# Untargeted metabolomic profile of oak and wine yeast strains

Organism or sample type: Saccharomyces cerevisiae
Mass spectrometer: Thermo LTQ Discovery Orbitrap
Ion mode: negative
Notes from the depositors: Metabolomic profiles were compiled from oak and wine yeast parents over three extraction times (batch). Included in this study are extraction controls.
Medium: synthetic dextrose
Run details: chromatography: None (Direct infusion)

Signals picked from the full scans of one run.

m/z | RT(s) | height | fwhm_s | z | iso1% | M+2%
655.655 | 8 | 2.6e5 | 2 | 3 | 78 | -
281.248 | 8 | 1.9e5 | 8 | 1 | 26 | -
163.920 | 8 | 7.7e4 | 3 | - | - | -
655.344 | 8 | 6.7e4 | 2 | - | - | -
199.170 | 8 | 6.7e4 | 9 | - | - | -
72.865 | 8 | 5.0e4 | 7 | - | - | -
72.852 | 8 | 4.7e4 | 7 | - | - | -
330.851 | 8 | 3.2e5 | 5 | - | - | -
269.248 | 8 | 1.5e5 | 8 | - | - | -
164.017 | 8 | 1.2e5 | 7 | - | - | -
207.012 | 8 | 5.6e4 | 10 | - | - | -
299.005 | 8 | 4.7e4 | 9 | - | - | -
435.297 | 8 | 4.7e4 | 5 | - | - | -
419.476 | 8 | 3.7e4 | 8 | - | - | -
96.960 | 9 | 1.2e7 | 6 | - | - | -
283.264 | 9 | 5.0e6 | 8 | 1 | 16 | 2
311.168 | 9 | 3.9e6 | 8 | 1 | 15 | 4
255.233 | 9 | 3.0e6 | 8 | 1 | 14 | -
325.184 | 9 | 3.0e6 | 9 | 1 | 17 | 3
194.928 | 9 | 2.8e6 | 6 | - | - | -
297.153 | 9 | 1.4e6 | 8 | 1 | 15 | 5
227.202 | 9 | 1.3e6 | 8 | 1 | 12 | -
79.958 | 9 | 1.1e6 | 7 | - | - | -
339.200 | 9 | 8.9e5 | 9 | 1 | 21 | 4
216.909 | 9 | 5.6e5 | 8 | - | - | -
655.864 | 9 | 5.5e5 | 2 | - | - | -
98.956 | 9 | 5.3e5 | 8 | - | - | -
89.025 | 9 | 5.0e5 | 13 | - | - | -
265.148 | 9 | 4.4e5 | 9 | - | - | -
130.088 | 9 | 2.8e5 | 10 | - | - | -
71.014 | 9 | 2.4e5 | 16 | - | - | -
196.923 | 9 | 2.3e5 | 5 | - | - | -
352.833 | 9 | 1.7e5 | 7 | - | - | -
321.210 | 9 | 1.4e5 | 10 | - | - | -
234.878 | 9 | 1.2e5 | 8 | - | - | -
98.965 | 9 | 1.2e5 | 4 | - | - | -
171.139 | 9 | 1.2e5 | 6 | - | - | -
97.960 | 9 | 1.0e5 | 7 | - | - | -
163.967 | 9 | 1.0e5 | 8 | - | - | -
163.956 | 9 | 9.3e4 | 3 | - | - | -
234.883 | 9 | 9.3e4 | 7 | - | - | -
91.040 | 9 | 9.3e4 | 5 | - | - | -
72.869 | 9 | 8.8e4 | 3 | - | - | -
183.012 | 9 | 8.2e4 | 8 | - | - | -
241.217 | 9 | 7.5e4 | 9 | - | - | -
131.035 | 9 | 6.2e4 | 15 | - | - | -
218.905 | 9 | 5.2e4 | 7 | - | - | -
72.859 | 9 | 5.1e4 | 6 | - | - | -
332.846 | 9 | 3.8e4 | 5 | - | - | -
293.179 | 9 | 3.2e5 | 10 | - | - | -
163.972 | 9 | 9.9e4 | 9 | - | - | -
504.729 | 9 | 7.4e4 | 8 | - | - | -
447.134 | 9 | 2.5e4 | 4 | - | - | -
368.807 | 10 | 3.7e5 | 7 | - | - | -
164.007 | 10 | 5.3e4 | 7 | - | - | -
309.153 | 10 | 5.1e4 | 5 | - | - | -
72.935 | 10 | 3.9e4 | 8 | - | - | -
195.927 | 10 | 3.8e4 | 2 | - | - | -
309.174 | 10 | 3.8e4 | 5 | - | - | -
656.454 | 10 | 1.9e5 | 4 | - | - | -
87.009 | 10 | 9.1e4 | 16 | - | - | -
164.107 | 10 | 8.4e4 | 2 | - | - | -
164.074 | 10 | 7.5e4 | 2 | - | - | -
488.755 | 10 | 7.3e4 | 7 | - | - | -
72.931 | 10 | 5.0e4 | 3 | - | - | -
257.239 | 10 | 5.0e4 | 5 | - | - | -
215.033 | 10 | 4.9e4 | 10 | - | - | -
232.883 | 11 | 2.3e6 | 8 | - | - | -
78.959 | 11 | 1.5e5 | 12 | - | - | -
326.563 | 11 | 9.3e4 | 3 | - | - | -
333.247 | 11 | 8.6e4 | 10 | - | - | -
271.228 | 11 | 8.4e4 | 7 | - | - | -
164.070 | 11 | 7.4e4 | 3 | - | - | -
164.061 | 11 | 7.0e4 | 3 | - | - | -
466.773 | 11 | 6.9e4 | 6 | - | - | -
178.963 | 11 | 5.6e4 | 9 | - | - | -
213.012 | 11 | 5.5e4 | 5 | - | - | -
81.954 | 11 | 4.4e4 | 6 | - | - | -
196.932 | 11 | 4.0e4 | 5 | - | - | -
118.942 | 11 | 3.6e4 | 14 | - | - | -
390.790 | 11 | 3.3e4 | 5 | - | - | -
194.937 | 11 | 6.3e5 | 7 | - | - | -
119.035 | 11 | 1.7e5 | 13 | - | - | -
72.906 | 11 | 9.3e4 | 3 | - | - | -
370.804 | 11 | 8.4e4 | 6 | - | - | -
164.037 | 11 | 7.1e4 | 3 | - | - | -
266.151 | 11 | 5.8e4 | 9 | - | - | -
254.865 | 11 | 5.8e4 | 8 | - | - | -
463.328 | 11 | 4.8e4 | 5 | - | - | -
96.970 | 12 | 5.1e5 | 8 | - | - | -
655.772 | 12 | 4.9e5 | 3 | 2 | 45 | -
655.718 | 12 | 2.8e5 | 3 | - | - | -
163.943 | 12 | 1.0e5 | 4 | - | - | -
206.937 | 12 | 1.0e5 | 9 | - | - | -
72.858 | 12 | 4.8e4 | 4 | - | - | -
406.763 | 12 | 4.3e4 | 4 | - | - | -
72.857 | 12 | 4.2e4 | 4 | - | - | -
277.023 | 12 | 5.5e5 | 6 | 1 | 7 | -
232.893 | 12 | 3.4e5 | 9 | - | - | -
495.042 | 12 | 1.8e5 | 10 | - | - | -
59.014 | 12 | 1.6e5 | 12 | - | - | -
224.948 | 12 | 1.2e5 | 9 | - | - | -
272.056 | 12 | 9.3e4 | 6 | - | - | -
163.999 | 12 | 7.9e4 | 11 | - | - | -
280.985 | 12 | 3.6e4 | 6 | - | - | -
314.979 | 12 | 2.2e5 | 10 | - | - | -
450.902 | 12 | 1.5e5 | 9 | - | - | -
259.022 | 12 | 4.9e4 | 13 | - | - | -
656.340 | 13 | 2.3e5 | 4 | - | - | -
216.919 | 13 | 7.1e4 | 13 | - | - | -
655.491 | 13 | 6.1e4 | 4 | - | - | -
310.012 | 13 | 3.9e4 | 12 | - | - | -
655.874 | 13 | 3.5e5 | 4 | - | - | -
655.688 | 13 | 3.3e5 | 5 | - | - | -
270.839 | 13 | 1.1e5 | 8 | - | - | -
163.940 | 13 | 1.0e5 | 3 | - | - | -
163.953 | 13 | 7.8e4 | 4 | - | - | -
72.865 | 13 | 7.6e4 | 2 | - | - | -
72.869 | 13 | 6.8e4 | 2 | - | - | -
232.902 | 13 | 6.7e4 | 10 | - | - | -
72.860 | 13 | 6.5e4 | 4 | - | - | -
434.928 | 13 | 6.2e4 | 6 | - | - | -
132.030 | 13 | 6.1e4 | 8 | - | - | -
72.862 | 13 | 4.5e4 | 4 | - | - | -
341.195 | 13 | 4.1e4 | 4 | - | - | -
321.160 | 13 | 3.6e4 | 2 | - | - | -
322.214 | 13 | 2.5e4 | 5 | - | - | -
146.046 | 14 | 3.7e5 | 12 | - | - | -
217.012 | 14 | 1.1e5 | 7 | - | - | -
397.075 | 14 | 7.4e4 | 5 | - | - | -
679.478 | 14 | 6.4e4 | 4 | - | - | -
308.795 | 14 | 4.2e4 | 5 | - | - | -
115.040 | 14 | 3.9e4 | 7 | - | - | -
289.033 | 14 | 3.1e4 | 4 | - | - | -
339.326 | 14 | 2.8e4 | 4 | - | - | -
179.056 | 14 | 5.8e5 | 13 | 1 | 6 | -
277.033 | 14 | 5.0e5 | 6 | - | - | -
656.225 | 14 | 3.5e5 | 4 | - | - | -
134.916 | 14 | 1.5e5 | 12 | - | - | -
656.612 | 14 | 1.1e5 | 5 | - | - | -
164.058 | 14 | 1.1e5 | 12 | - | - | -
164.038 | 14 | 9.3e4 | 12 | - | - | -
325.125 | 14 | 8.5e4 | 5 | - | - | -
254.958 | 14 | 8.0e4 | 13 | - | - | -
184.002 | 14 | 7.2e4 | 6 | - | - | -
195.694 | 14 | 6.5e4 | 4 | - | - | -
354.152 | 14 | 4.9e4 | 4 | - | - | -
73.030 | 14 | 4.7e4 | 22 | - | - | -
532.997 | 14 | 3.6e4 | 3 | - | - | -
656.073 | 15 | 3.2e5 | 2 | - | - | -
143.035 | 15 | 1.5e5 | 13 | - | - | -
131.083 | 15 | 1.3e5 | 15 | - | - | -
72.923 | 15 | 5.9e4 | 15 | - | - | -
254.968 | 15 | 4.1e4 | 7 | - | - | -
156.991 | 15 | 1.1e5 | 9 | - | - | -
164.044 | 15 | 1.0e5 | 15 | - | - | -
193.072 | 15 | 2.2e4 | 3 | - | - | -
145.062 | 16 | 2.9e5 | 14 | - | - | -
656.514 | 16 | 2.9e5 | 4 | - | - | -
656.444 | 16 | 2.2e5 | 3 | - | - | -
174.089 | 16 | 1.3e5 | 14 | - | - | -
194.947 | 16 | 1.3e5 | 6 | - | - | -
164.063 | 16 | 1.1e5 | 3 | - | - | -
168.991 | 16 | 9.8e4 | 9 | - | - | -
158.970 | 16 | 8.1e4 | 11 | - | - | -
314.988 | 16 | 7.5e4 | 6 | - | - | -
164.077 | 16 | 6.8e4 | 4 | - | - | -
164.139 | 16 | 4.0e4 | 7 | - | - | -
190.882 | 16 | 3.9e4 | 7 | - | - | -
183.018 | 16 | 3.4e4 | 4 | - | - | -
359.119 | 16 | 2.9e5 | 6 | - | - | -
656.390 | 16 | 2.2e5 | 3 | - | - | -
352.935 | 16 | 8.9e4 | 5 | - | - | -
72.913 | 16 | 5.9e4 | 8 | - | - | -
164.121 | 16 | 3.7e4 | 3 | - | - | -
656.299 | 17 | 3.5e5 | 5 | - | - | -
164.125 | 17 | 7.4e4 | 3 | - | - | -
656.751 | 17 | 7.2e4 | 3 | - | - | -
72.929 | 17 | 4.8e4 | 9 | - | - | -
164.133 | 17 | 4.7e4 | 10 | - | - | -
244.893 | 17 | 4.6e4 | 4 | - | - | -
270.848 | 17 | 4.4e4 | 2 | - | - | -
164.164 | 17 | 2.5e4 | 3 | - | - | -
72.879 | 17 | 6.6e4 | 15 | - | - | -
87.320 | 17 | 3.6e4 | 14 | - | - | -
656.025 | 18 | 4.8e5 | 4 | - | - | -
367.105 | 18 | 4.3e5 | 7 | - | - | -
163.992 | 18 | 1.1e5 | 7 | - | - | -
321.164 | 18 | 3.3e4 | 3 | - | - | -
81.646 | 18 | 2.9e4 | 5 | - | - | -
126.981 | 18 | 2.5e4 | 7 | - | - | -
655.943 | 18 | 4.2e5 | 6 | - | - | -
655.892 | 18 | 3.8e5 | 4 | - | - | -
366.109 | 18 | 1.0e5 | 5 | - | - | -
326.616 | 18 | 9.4e4 | 4 | - | - | -
164.053 | 18 | 8.1e4 | 13 | - | - | -
72.875 | 18 | 5.8e4 | 7 | - | - | -
655.399 | 18 | 5.5e4 | 2 | - | - | -
307.084 | 18 | 4.1e4 | 8 | - | - | -
419.478 | 18 | 3.8e4 | 2 | - | - | -
